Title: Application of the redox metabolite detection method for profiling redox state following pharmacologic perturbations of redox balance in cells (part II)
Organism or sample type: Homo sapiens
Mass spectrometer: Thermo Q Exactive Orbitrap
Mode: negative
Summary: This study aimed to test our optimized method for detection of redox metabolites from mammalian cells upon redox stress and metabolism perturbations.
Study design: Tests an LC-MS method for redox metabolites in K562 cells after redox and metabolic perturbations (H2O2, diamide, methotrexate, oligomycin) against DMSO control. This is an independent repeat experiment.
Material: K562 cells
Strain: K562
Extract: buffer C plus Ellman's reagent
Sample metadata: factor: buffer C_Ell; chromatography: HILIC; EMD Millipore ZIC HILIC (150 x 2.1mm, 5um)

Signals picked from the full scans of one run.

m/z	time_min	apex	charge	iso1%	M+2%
143.108	14.40	5.1e5	-	-	-
115.077	14.40	3.1e5	-	-	-
489.158	14.40	1.5e5	-	-	-
279.069	14.40	9.0e4	-	-	-
235.079	14.43	3.2e5	-	-	-
391.041	14.43	6.2e4	-	-	-
413.163	14.43	6.0e4	-	-	-
253.077	14.43	5.4e4	-	-	-
295.034	14.47	9.5e4	-	-	-
301.051	14.49	1.5e5	-	-	-
335.027	14.49	5.6e4	-	-	-
315.046	14.51	1.5e5	-	-	-
421.227	14.51	8.5e4	-	-	-
337.028	14.51	7.9e4	-	-	-
413.023	14.51	6.6e4	-	-	-
172.958	14.54	1.1e5	-	-	-
94.981	14.65	9.7e5	-	-	-
187.120	14.69	1.3e5	-	-	-
213.982	14.73	3.5e5	1	10	-
128.035	14.76	9.6e5	-	-	-
143.108	14.76	5.1e5	-	-	-
100.986	14.76	2.4e5	-	-	-
116.929	14.76	9.5e4	-	-	-
194.906	14.76	6.9e4	-	-	-
112.988	14.76	6.8e4	-	-	-
216.929	14.84	9.0e4	-	-	-
360.971	14.87	5.5e4	-	-	-
96.970	14.91	6.2e5	-	-	-
78.959	14.91	1.3e5	-	-	-
101.024	14.94	1.5e5	-	-	-
192.920	14.94	1.1e5	-	-	-
112.937	14.94	6.0e4	-	-	-
96.970	15.13	5.6e5	-	-	-
118.952	15.16	1.2e5	-	-	-
166.055	15.20	4.1e5	-	-	-
90.971	15.20	2.9e5	-	-	-
152.927	15.20	8.7e4	-	-	-
260.893	15.20	6.4e4	-	-	-
224.916	15.24	1.8e5	-	-	-
158.944	15.24	1.5e5	-	-	-
78.959	15.24	1.3e5	-	-	-
280.874	15.24	6.8e4	-	-	-
220.900	15.24	6.2e4	-	-	-
128.035	15.27	8.6e5	-	-	-
239.140	15.27	1.0e5	1	12	-
295.886	15.27	6.1e4	-	-	-
297.883	15.27	5.6e4	-	-	-
213.982	15.46	5.1e5	1	7	-
78.959	15.46	1.2e5	-	-	-
90.971	15.53	3.1e5	-	-	-
411.964	15.55	4.4e5	-	-	-
100.986	15.57	2.8e5	-	-	-
128.035	15.60	1.0e6	-	-	-
96.970	15.60	5.9e5	-	-	-
412.955	15.60	2.4e5	1	16	-
73.030	15.64	2.2e5	-	-	-
258.892	15.67	7.3e4	-	-	-
222.915	15.71	1.9e5	-	-	-
444.948	15.78	2.9e5	-	-	-
245.954	15.82	1.1e5	-	-	-
138.002	15.82	5.6e4	-	-	-
74.994	15.89	7.6e4	-	-	-
112.988	15.93	5.7e4	-	-	-
91.022	15.97	8.2e5	-	-	-
115.077	16.04	3.1e5	-	-	-
102.056	16.04	6.3e4	-	-	-
143.108	16.08	5.0e5	-	-	-
176.942	16.11	7.8e4	-	-	-
140.966	16.11	6.9e4	-	-	-
91.022	16.30	8.0e5	-	-	-
78.959	16.30	1.2e5	-	-	-
94.981	16.33	9.7e5	-	-	-
121.030	16.33	6.9e5	-	-	-
96.970	16.33	4.9e5	-	-	-
89.025	16.33	3.0e5	-	-	-
124.040	16.48	8.3e4	-	-	-
214.000	16.48	7.9e4	-	-	-
166.054	16.55	3.9e5	-	-	-
90.971	16.55	2.9e5	-	-	-
115.077	16.59	2.8e5	-	-	-
128.035	16.62	8.6e5	-	-	-
117.019	16.62	1.8e5	-	-	-
138.020	16.62	1.3e5	-	-	-
80.965	16.66	1.8e5	-	-	-
112.988	16.66	5.9e4	-	-	-
91.022	16.70	7.8e5	-	-	-
250.948	16.77	1.2e5	-	-	-
94.993	16.84	3.3e5	-	-	-
115.077	16.88	2.6e5	-	-	-
96.970	17.03	4.1e5	-	-	-
166.054	17.03	3.9e5	-	-	-
254.919	17.10	9.5e4	-	-	-
143.108	17.13	4.7e5	-	-	-
115.076	17.21	2.8e5	-	-	-
94.993	17.24	3.4e5	-	-	-
90.971	17.24	2.8e5	-	-	-
122.968	17.24	2.5e5	-	-	-
128.035	17.28	7.5e5	-	-	-
89.024	17.28	3.1e5	-	-	-
156.943	17.28	2.7e5	-	-	-
328.926	17.28	6.2e4	-	-	-
94.993	17.35	3.3e5	-	-	-
100.986	17.39	2.9e5	-	-	-
90.971	17.61	2.8e5	-	-	-
172.971	17.61	1.2e5	-	-	-
154.960	17.61	8.1e4	-	-	-
91.022	17.68	7.6e5	-	-	-
121.030	17.68	5.6e5	-	-	-
335.017	17.68	7.5e4	-	-	-
94.981	17.72	7.6e5	-	-	-
96.970	17.76	3.2e5	-	-	-
115.076	17.79	3.1e5	-	-	-
128.035	17.83	7.2e5	-	-	-
117.019	17.83	1.8e5	-	-	-
180.958	17.86	7.6e4	-	-	-
100.986	17.90	2.9e5	-	-	-
396.961	17.90	7.0e4	1	23	-
94.981	17.94	7.8e5	-	-	-
394.966	17.97	8.2e5	1	18	-
111.009	17.97	1.4e5	-	-	-
128.035	18.01	8.3e5	-	-	-
94.993	18.01	4.0e5	-	-	-
262.908	18.01	1.2e5	-	-	-
121.030	18.12	4.2e5	-	-	-
100.986	18.12	3.3e5	-	-	-
204.913	18.12	5.4e4	-	-	-
143.108	18.16	4.7e5	-	-	-
112.988	18.16	5.4e4	-	-	-
94.993	18.27	3.6e5	-	-	-
122.968	18.27	3.5e5	-	-	-
100.986	18.27	3.4e5	-	-	-
194.953	18.34	8.9e4	-	-	-
156.909	18.38	1.5e5	-	-	-
246.930	18.38	7.9e4	-	-	-
94.981	18.41	7.6e5	-	-	-
328.880	18.50	1.1e5	-	-	-
264.908	18.54	9.7e4	-	-	-
370.873	18.58	8.1e4	-	-	-
304.901	18.58	6.5e4	-	-	-
372.894	18.59	1.1e5	-	-	-
436.845	18.59	9.6e4	-	-	-
291.895	18.59	9.5e4	-	-	-
397.860	18.59	8.4e4	-	-	-
311.892	18.59	8.1e4	-	-	-
434.844	18.59	8.1e4	-	-	-
394.852	18.59	7.9e4	-	-	-
396.862	18.59	6.9e4	-	-	-
356.885	18.59	6.3e4	-	-	-
564.792	18.59	6.2e4	-	-	-
500.816	18.59	5.7e4	-	-	-
364.874	18.61	8.1e4	-	-	-
478.858	18.61	6.0e4	-	-	-
417.856	18.61	5.7e4	-	-	-
94.981	18.63	8.0e5	-	-	-
120.972	18.63	1.9e5	-	-	-
344.878	18.63	8.2e4	-	-	-
376.866	18.63	8.0e4	-	-	-
439.863	18.63	6.6e4	-	-	-
450.842	18.63	6.5e4	-	-	-
419.867	18.63	6.4e4	-	-	-
682.771	18.63	6.2e4	-	-	-
333.899	18.63	5.5e4	-	-	-
449.844	18.63	5.4e4	-	-	-
386.881	18.65	7.0e4	-	-	-
128.035	18.67	6.8e5	-	-	-
143.108	18.67	5.3e5	-	-	-
89.024	18.67	3.2e5	-	-	-
87.045	18.67	1.6e5	-	-	-
844.728	18.70	2.8e5	-	-	-
73.030	18.70	2.4e5	-	-	-
75.009	18.70	1.4e5	-	-	-
130.051	18.70	9.1e4	-	-	-
860.052	18.74	1.2e5	-	-	-
80.965	18.78	2.7e5	-	-	-
394.852	18.78	1.3e5	-	-	-
306.922	18.78	1.3e5	-	-	-
767.419	18.78	1.1e5	-	-	-
246.898	18.78	9.0e4	-	-	-
256.236	18.78	6.5e4	-	-	-
82.974	18.81	2.2e5	-	-	-
164.964	18.85	4.2e5	-	-	-
101.989	18.85	3.3e5	-	-	-
310.935	18.85	3.0e5	-	-	-
297.048	18.85	2.2e5	-	-	-
270.929	18.85	2.0e5	-	-	-
334.875	18.85	1.8e5	-	-	-
226.018	18.85	1.3e5	-	-	-
696.774	18.87	1.2e5	-	-	-
163.964	18.88	4.3e5	-	-	-
344.878	18.88	1.5e5	-	-	-
352.863	18.88	1.1e5	-	-	-
580.813	18.90	1.4e5	-	-	-
80.012	18.92	8.9e5	-	-	-
771.748	18.92	8.6e5	-	-	-
368.384	18.92	8.0e5	-	-	-
402.873	18.92	7.2e5	-	-	-
82.975	18.92	4.4e5	-	-	-
400.896	18.92	2.6e5	-	-	-
102.990	18.92	2.6e5	-	-	-
560.317	18.92	2.3e5	2	69	-
666.783	18.92	2.0e5	-	-	-
772.250	18.92	1.9e5	-	-	-
416.900	18.92	1.9e5	-	-	-
633.297	18.92	1.8e5	-	-	-
253.927	18.92	1.6e5	-	-	-
362.892	18.92	1.3e5	-	-	-
686.281	18.94	1.7e5	-	-	-
654.791	18.94	6.2e4	-	-	-
145.984	18.95	9.8e5	-	-	-
314.900	18.95	9.6e5	-	-	-
246.943	18.95	8.1e5	-	-	-
970.687	18.95	6.9e5	-	-	-
652.792	18.95	6.6e5	-	-	-
908.710	18.95	5.8e5	-	-	-
877.712	18.95	5.6e5	-	-	-
526.829	18.95	5.0e5	-	-	-
228.920	18.95	4.3e5	-	-	-
950.692	18.95	3.7e5	-	-	-
228.923	18.95	3.3e5	-	-	-
190.955	18.95	3.1e5	-	-	-
237.932	18.95	1.7e5	-	-	-
468.855	18.95	1.6e5	-	-	-
402.884	18.95	1.6e5	-	-	-
233.155	18.95	1.4e5	-	-	-
235.122	18.95	1.3e5	-	-	-
348.388	18.97	8.7e5	-	-	-
666.283	18.97	2.2e5	-	-	-
613.301	18.97	2.1e5	-	-	-
376.907	18.97	2.0e5	-	-	-
683.778	18.97	6.7e4	-	-	-
791.744	18.99	8.2e5	-	-	-
453.850	18.99	7.2e5	-	-	-
897.708	18.99	5.7e5	-	-	-
864.724	18.99	5.6e5	-	-	-
188.948	18.99	4.2e5	-	-	-
295.405	18.99	4.2e5	-	-	-
204.971	18.99	3.8e5	-	-	-
580.313	18.99	3.6e5	-	-	-
480.853	18.99	3.6e5	-	-	-
270.942	18.99	3.1e5	-	-	-
202.953	18.99	2.8e5	-	-	-
294.887	18.99	2.7e5	-	-	-
162.953	18.99	2.2e5	-	-	-
269.928	18.99	2.0e5	-	-	-
343.897	18.99	1.5e5	-	-	-
389.878	18.99	1.2e5	-	-	-
648.121	18.99	9.5e4	-	-	-
228.840	18.99	7.7e4	-	-	-
548.829	19.01	1.8e5	-	-	-
314.919	19.01	1.8e5	-	-	-
692.786	19.01	1.0e5	-	-	-
484.851	19.02	9.1e5	-	-	-
844.727	19.02	7.5e5	-	-	-
368.885	19.02	4.9e5	-	-	-
188.931	19.02	4.7e5	-	-	-
277.925	19.02	4.2e5	-	-	-
171.961	19.02	3.9e5	-	-	-
758.759	19.02	3.0e5	-	-	-
826.734	19.02	2.8e5	-	-	-
208.954	19.02	2.5e5	-	-	-
683.443	19.02	2.4e5	-	-	-
101.989	19.02	2.4e5	-	-	-
100.002	19.02	2.2e5	-	-	-
296.919	19.02	2.1e5	-	-	-
266.929	19.02	1.7e5	-	-	-
264.908	19.02	1.2e5	-	-	-
335.398	19.02	1.2e5	-	-	-
349.390	19.02	1.1e5	-	-	-
336.891	19.02	1.0e5	-	-	-
372.894	19.04	1.5e5	-	-	-
400.890	19.04	8.1e4	-	-	-
442.865	19.06	4.7e5	-	-	-
228.941	19.06	3.0e5	-	-	-
294.921	19.06	2.0e5	-	-	-
256.927	19.06	1.8e5	-	-	-
141.982	19.06	1.7e5	-	-	-
378.887	19.06	8.1e4	-	-	-
283.264	19.06	7.2e4	-	-	-
400.841	19.10	2.0e5	-	-	-
142.982	19.10	1.4e5	-	-	-
754.087	19.10	1.4e5	-	-	-
311.169	19.10	1.1e5	-	-	-
262.907	19.10	1.0e5	-	-	-
303.910	19.10	9.2e4	-	-	-
246.930	19.10	7.1e4	-	-	-
697.108	19.10	6.3e4	-	-	-
334.876	19.13	1.2e5	-	-	-
344.878	19.13	8.6e4	-	-	-
212.002	19.13	8.3e4	-	-	-
332.901	19.13	6.7e4	-	-	-
249.150	19.13	6.3e4	-	-	-
417.857	19.13	5.9e4	-	-	-
228.923	19.17	1.8e5	-	-	-
789.409	19.17	1.6e5	-	-	-
739.262	19.17	1.5e5	-	-	-
222.915	19.17	1.4e5	-	-	-
438.866	19.17	1.2e5	-	-	-
362.891	19.17	1.1e5	-	-	-
246.898	19.17	7.5e4	-	-	-
115.076	19.20	3.4e5	-	-	-
99.009	19.20	1.3e5	-	-	-
100.982	19.20	1.1e5	-	-	-
172.958	19.20	9.6e4	-	-	-
356.905	19.20	7.1e4	-	-	-
100.982	19.20	6.5e4	-	-	-
122.972	19.24	1.7e5	-	-	-
950.692	19.24	1.6e5	-	-	-
966.017	19.24	1.6e5	-	-	-
802.740	19.24	1.4e5	-	-	-
228.944	19.24	1.3e5	-	-	-
224.916	19.24	8.5e4	-	-	-
134.986	19.24	8.2e4	-	-	-
898.211	19.24	7.3e4	-	-	-
250.145	19.24	6.9e4	-	-	-
983.677	19.27	1.8e5	-	-	-
873.383	19.27	1.3e5	-	-	-
895.374	19.27	1.2e5	-	-	-
200.957	19.27	1.2e5	-	-	-
719.767	19.27	7.4e4	-	-	-
732.095	19.31	1.3e5	-	-	-
223.029	19.31	7.5e4	-	-	-
226.018	19.31	6.1e4	-	-	-
94.993	19.35	3.0e5	-	-	-
156.943	19.35	1.6e5	-	-	-
620.787	19.38	1.5e5	1	26	-
90.971	19.38	1.3e5	-	-	-
693.766	19.38	1.1e5	1	39	-
640.782	19.38	1.0e5	1	40	-
673.770	19.38	1.0e5	1	40	-
587.799	19.38	9.8e4	-	-	-
567.803	19.38	8.2e4	-	-	-
683.272	19.38	6.2e4	-	-	-
408.856	19.40	3.0e5	-	-	-
681.757	19.40	6.3e4	-	-	-
91.022	19.42	9.0e5	-	-	-
355.873	19.42	2.9e5	1	5	-
166.054	19.42	2.5e5	-	-	-
522.806	19.42	2.3e5	-	-	-
628.773	19.42	2.2e5	-	-	-
375.870	19.42	2.1e5	-	-	-
562.800	19.42	1.7e5	1	13	24
120.972	19.42	1.5e5	-	-	-
595.786	19.42	8.7e4	1	41	-
648.770	19.42	7.9e4	1	18	-
575.789	19.42	7.0e4	-	-	-
170.997	19.42	6.6e4	-	-	-
603.772	19.42	5.5e4	-	-	-
416.843	19.44	6.6e5	1	8	5
456.835	19.44	3.2e5	-	-	-
244.906	19.46	1.0e6	1	2	6
310.878	19.46	6.9e5	1	3	7
350.871	19.46	6.3e5	-	-	-
472.809	19.46	2.1e5	-	-	-
538.780	19.46	2.0e5	-	-	-
191.020	19.46	1.7e5	-	-	-
644.747	19.46	1.6e5	-	-	-
363.860	19.46	1.3e5	-	-	-
424.829	19.46	1.2e5	-	-	-
578.774	19.46	1.1e5	-	-	-
383.857	19.46	8.4e4	-	-	-
434.814	19.46	5.9e4	-	-	-
371.848	19.46	5.7e4	-	-	-
176.028	19.46	5.4e4	-	-	-
432.817	19.48	4.0e5	-	-	-
554.756	19.48	1.4e5	-	-	-
660.721	19.48	8.2e4	-	-	-
94.981	19.49	8.2e5	-	-	-
326.852	19.49	5.9e5	1	3	14
366.845	19.49	4.0e5	1	5	11
448.790	19.49	3.3e5	1	11	20
488.783	19.49	2.0e5	-	-	-
178.934	19.49	1.6e5	-	-	-
594.748	19.49	9.7e4	-	-	-
692.671	19.49	8.4e4	-	-	-
676.697	19.49	7.1e4	-	-	-
610.724	19.49	7.0e4	-	-	-
222.924	19.49	5.4e4	-	-	-
382.819	19.51	3.6e5	-	-	-
504.757	19.51	1.5e5	-	-	-
570.730	19.51	1.2e5	-	-	-
384.817	19.51	7.1e4	-	-	-
506.755	19.51	5.5e4	-	-	-
626.698	19.51	5.4e4	-	-	-
260.880	19.53	9.1e5	1	3	16
342.826	19.53	6.8e5	1	3	21
95.986	19.53	4.2e5	-	-	-
156.952	19.53	3.1e5	-	-	-
464.764	19.53	3.0e5	-	-	-
200.942	19.53	2.5e5	-	-	-
586.703	19.53	1.5e5	-	-	-
520.730	19.53	1.4e5	-	-	-
466.762	19.53	7.0e4	-	-	-
564.722	19.53	6.3e4	-	-	-
283.265	19.53	6.0e4	-	-	-
588.701	19.53	5.6e4	-	-	-
398.793	19.55	3.9e5	-	-	-
602.677	19.55	1.3e5	-	-	-
128.035	19.57	3.5e5	-	-	-
480.738	19.57	3.1e5	-	-	-
618.653	19.57	1.8e5	-	-	-
